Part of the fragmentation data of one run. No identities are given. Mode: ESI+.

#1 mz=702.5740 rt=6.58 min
#m/z | rel_int
108.086 | 284
133.091 | 477
144.083 | 272
177.114 | 431
199.126 | 261
249.154 | 261
275.175 | 352
365.138 | 556
685.508 | 999
686.514 | 556

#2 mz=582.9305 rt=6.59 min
#m/z | rel_int
494.305 | 161
571.904 | 308
572.412 | 161
572.901 | 175
574.879 | 189
580.418 | 999
580.460 | 161
580.918 | 621
581.232 | 244
581.421 | 313

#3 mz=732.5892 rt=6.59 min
#m/z | rel_int
93.069 | 227
133.086 | 561
177.112 | 260
221.135 | 317
284.259 | 219
309.191 | 276
715.523 | 999
716.514 | 747
729.313 | 219
729.531 | 422

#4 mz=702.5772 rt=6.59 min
#m/z | rel_int
221.137 | 282
283.181 | 210
315.287 | 475
343.156 | 266
365.134 | 298
468.293 | 218
503.314 | 258
685.508 | 999
686.505 | 846
687.514 | 266

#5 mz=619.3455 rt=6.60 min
#m/z | rel_int
151.030 | 295
265.099 | 590
267.203 | 272
287.147 | 284
312.983 | 307
325.149 | 272
346.715 | 352
499.361 | 999
500.367 | 307
539.382 | 329

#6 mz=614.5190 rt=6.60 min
#m/z | rel_int
183.210 | 419
231.197 | 430
233.073 | 322
254.143 | 333
264.151 | 279
265.166 | 419
406.763 | 258
415.258 | 730
597.457 | 999
598.467 | 784

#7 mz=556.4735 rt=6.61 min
#m/z | rel_int
133.084 | 229
177.110 | 261
257.247 | 275
265.169 | 159
301.272 | 202
371.226 | 188
495.387 | 116
539.417 | 999
540.420 | 447
541.424 | 110

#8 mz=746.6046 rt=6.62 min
#m/z | rel_int
133.088 | 901
155.096 | 352
177.114 | 647
283.268 | 506
288.847 | 366
362.764 | 493
684.186 | 478
729.532 | 999
730.538 | 422
731.542 | 352

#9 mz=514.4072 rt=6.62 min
#m/z | rel_int
414.771 | 173
415.263 | 117
419.227 | 111
495.389 | 407
505.863 | 496
506.362 | 410
506.871 | 139
508.344 | 225
508.852 | 157
512.417 | 999

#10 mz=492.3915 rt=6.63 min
#m/z | rel_int
133.085 | 211
177.113 | 187
392.749 | 190
393.248 | 128
395.220 | 169
483.851 | 999
484.349 | 455
484.858 | 166
486.328 | 181
486.834 | 202

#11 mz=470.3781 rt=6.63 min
#m/z | rel_int
133.082 | 156
362.221 | 179
370.738 | 232
451.362 | 770
452.364 | 329
461.839 | 999
462.336 | 302
462.839 | 186
464.315 | 511
468.388 | 982

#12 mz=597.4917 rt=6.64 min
#m/z | rel_int
115.112 | 215
133.085 | 317
173.152 | 526
177.112 | 247
221.141 | 215
257.247 | 376
301.271 | 199
415.255 | 365
583.438 | 999
584.444 | 274

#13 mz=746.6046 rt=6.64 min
#m/z | rel_int
133.084 | 459
221.139 | 764
271.262 | 470
423.864 | 329
636.146 | 306
649.451 | 834
650.445 | 400
729.536 | 999
730.543 | 611
742.754 | 353

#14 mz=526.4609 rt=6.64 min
#m/z | rel_int
133.086 | 151
177.114 | 72
221.138 | 102
227.131 | 82
283.176 | 120
316.295 | 116
327.201 | 282
465.378 | 74
509.404 | 999
510.409 | 178

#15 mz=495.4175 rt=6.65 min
#m/z | rel_int
111.116 | 190
133.086 | 999
177.111 | 823
183.211 | 172
199.125 | 193
221.137 | 378
257.248 | 181
258.247 | 190
301.276 | 259
327.202 | 592

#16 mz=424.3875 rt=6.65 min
#m/z | rel_int
133.085 | 437
177.113 | 104
178.117 | 59
195.125 | 83
221.136 | 76
239.149 | 480
257.249 | 70
258.258 | 58
407.337 | 999
408.343 | 235

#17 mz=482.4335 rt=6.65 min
#m/z | rel_int
133.085 | 122
177.112 | 151
221.141 | 117
265.160 | 107
271.265 | 120
283.175 | 435
340.223 | 90
384.238 | 95
465.377 | 999
466.383 | 437

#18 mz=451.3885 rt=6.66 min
#m/z | rel_int
133.086 | 464
177.109 | 422
257.247 | 429
283.176 | 584
351.199 | 415
362.223 | 486
440.326 | 563
440.828 | 408
442.299 | 999
442.803 | 760

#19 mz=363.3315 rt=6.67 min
#m/z | rel_int
107.070 | 134
133.087 | 639
151.091 | 98
163.075 | 95
164.080 | 200
169.199 | 92
177.114 | 649
195.122 | 999
196.127 | 102
257.246 | 285

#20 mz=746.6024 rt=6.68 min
#m/z | rel_int
177.112 | 324
315.291 | 165
353.221 | 202
391.209 | 170
536.341 | 159
547.332 | 175
649.451 | 452
650.456 | 324
729.536 | 999
730.543 | 441

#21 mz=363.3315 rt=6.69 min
#m/z | rel_int
107.070 | 149
113.133 | 129
133.086 | 964
151.096 | 363
163.075 | 194
165.079 | 134
169.192 | 358
177.112 | 363
195.123 | 999
319.279 | 194

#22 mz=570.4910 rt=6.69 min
#m/z | rel_int
133.085 | 249
177.111 | 169
265.163 | 166
297.241 | 785
298.243 | 190
327.201 | 162
371.229 | 505
372.230 | 180
553.430 | 999
554.433 | 553

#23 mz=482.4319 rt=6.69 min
#m/z | rel_int
177.111 | 187
183.213 | 177
213.107 | 84
271.258 | 137
283.177 | 440
284.183 | 123
315.284 | 97
465.379 | 999
466.385 | 167
467.382 | 119

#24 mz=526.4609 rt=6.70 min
#m/z | rel_int
133.085 | 278
177.111 | 191
183.211 | 103
271.263 | 107
315.291 | 118
327.201 | 381
328.206 | 174
509.406 | 999
510.407 | 357
511.411 | 93

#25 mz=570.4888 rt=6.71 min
#m/z | rel_int
133.084 | 235
177.112 | 107
221.137 | 139
266.171 | 96
271.260 | 110
371.225 | 608
372.228 | 174
409.325 | 107
553.430 | 999
554.434 | 217

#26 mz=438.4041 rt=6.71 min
#m/z | rel_int
113.132 | 90
133.085 | 449
177.113 | 101
183.211 | 101
239.149 | 898
240.157 | 82
271.263 | 82
272.264 | 90
421.353 | 999
422.357 | 227

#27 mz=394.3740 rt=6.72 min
#m/z | rel_int
126.982 | 92
133.084 | 190
177.112 | 279
195.123 | 724
196.127 | 111
249.094 | 75
289.269 | 79
339.193 | 79
377.325 | 999
378.329 | 193

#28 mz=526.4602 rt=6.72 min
#m/z | rel_int
133.084 | 140
161.118 | 77
177.114 | 223
183.210 | 125
239.148 | 60
325.203 | 75
327.202 | 631
328.205 | 110
509.404 | 999
510.408 | 237

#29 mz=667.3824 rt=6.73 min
#m/z | rel_int
117.068 | 55
325.200 | 564
326.202 | 167
364.044 | 64
365.137 | 999
366.139 | 211
367.140 | 156
663.464 | 477
664.469 | 646
665.473 | 160

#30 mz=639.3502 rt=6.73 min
#m/z | rel_int
133.086 | 420
177.111 | 233
221.135 | 275
222.144 | 141
325.197 | 999
326.202 | 290
337.105 | 972
338.104 | 572
459.273 | 179
636.427 | 153

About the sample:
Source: Homo sapiens
MS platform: maXis
Material: skin swab
Title: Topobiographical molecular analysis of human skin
